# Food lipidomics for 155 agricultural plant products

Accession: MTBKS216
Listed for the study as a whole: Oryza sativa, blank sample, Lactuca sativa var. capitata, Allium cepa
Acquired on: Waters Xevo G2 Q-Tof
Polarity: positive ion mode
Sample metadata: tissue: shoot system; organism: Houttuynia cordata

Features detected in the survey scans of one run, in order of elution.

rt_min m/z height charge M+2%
0.45 211.096 2.4e3 1 -
0.45 195.093 1.1e3 - -
0.45 477.176 1.0e3 - -
0.45 380.160 7.5e2 - -
0.45 496.206 6.4e2 - -
0.46 278.080 1.5e3 - -
0.46 199.180 6.2e2 - -
0.48 449.100 5.8e2 - -
0.48 377.081 4.3e2 - -
0.48 227.204 3.6e2 - -
0.49 316.089 1.4e3 - -
0.49 255.155 1.2e3 - -
0.49 193.159 4.3e2 - -
0.51 209.119 7.6e2 - -
0.51 144.982 5.6e2 - -
0.51 175.148 4.7e2 - -
0.51 199.177 3.9e2 - -
0.53 268.183 9.8e2 - -
0.53 149.931 7.0e2 - -
0.53 279.087 5.6e2 - -
0.54 495.189 2.0e3 - -
0.54 313.205 6.0e2 - -
0.59 219.175 6.3e2 - -
0.59 175.110 3.7e2 - -
0.60 201.188 4.0e2 - -
0.61 268.194 1.7e3 - -
0.62 188.960 4.0e2 - -
0.62 437.291 1.6e3 - -
0.62 478.189 1.1e3 - -
0.63 182.987 7.2e2 - -
0.63 327.224 6.4e2 - -
0.63 242.183 3.6e2 - -
0.63 479.195 1.2e3 - -
0.63 155.976 4.8e2 - -
0.63 293.097 3.9e2 - -
0.64 235.208 5.2e2 - -
0.64 430.165 4.6e2 - -
0.64 237.185 3.8e2 - -
0.64 313.212 3.8e2 - -
0.64 227.196 3.2e2 - -
0.64 201.165 3.9e2 - -
0.65 171.150 7.8e2 - -
0.65 270.207 7.3e2 - -
0.65 107.086 5.6e2 - -
0.65 190.952 4.3e2 - -
0.66 419.280 5.7e2 - -
0.66 161.134 4.8e2 - -
0.66 216.034 4.3e2 - -
0.66 191.109 2.9e2 - -
0.66 764.253 3.4e2 - -
0.66 292.096 1.3e3 - -
0.66 355.108 4.8e2 - -
0.66 734.293 3.3e2 - -
0.66 748.281 3.0e2 - -
0.66 647.225 2.7e2 - -
0.67 257.248 1.1e3 - -
0.67 438.294 7.2e2 - -
0.67 155.974 4.9e2 - -
0.67 295.118 3.5e2 - -
0.67 355.086 3.6e2 - -
0.67 111.093 2.9e2 - -
0.68 478.182 1.3e3 - -
0.68 213.150 1.1e3 - -
0.68 270.207 6.5e2 - -
0.68 494.163 5.8e2 - -
0.68 329.215 5.6e2 - -
0.68 491.164 3.3e2 - -
0.68 283.174 2.9e2 - -
0.68 323.107 2.8e2 - -
0.68 241.182 1.2e3 - -
0.68 286.201 4.3e2 - -
0.68 419.260 3.2e2 - -
0.69 437.289 1.8e3 - -
0.69 136.121 5.4e2 - -
0.69 153.125 3.3e2 - -
0.69 237.222 5.4e2 - -
0.69 360.132 2.9e2 - -
0.70 434.269 4.8e2 - -
0.70 323.115 3.6e2 - -
0.70 252.094 3.2e2 - -
0.70 301.221 3.0e2 - -
0.70 181.127 5.8e2 - -
0.70 219.169 3.8e2 - -
0.70 123.120 3.3e2 - -
0.70 451.293 3.2e2 - -
0.71 177.126 1.2e3 - -
0.71 170.128 9.3e2 - -
0.71 107.084 3.5e2 - -
0.71 123.116 3.1e2 - -
0.72 732.270 6.0e2 - -
0.72 479.178 4.5e2 - -
0.72 449.107 3.0e2 - -
0.72 478.191 1.2e3 - -
0.72 322.104 7.1e2 - -
0.72 171.138 5.9e2 - -
0.72 260.166 3.4e2 - -
0.73 294.110 1.6e3 - -
0.73 257.249 1.2e3 - -
0.73 188.958 9.1e2 - -
0.73 207.161 6.0e2 - -
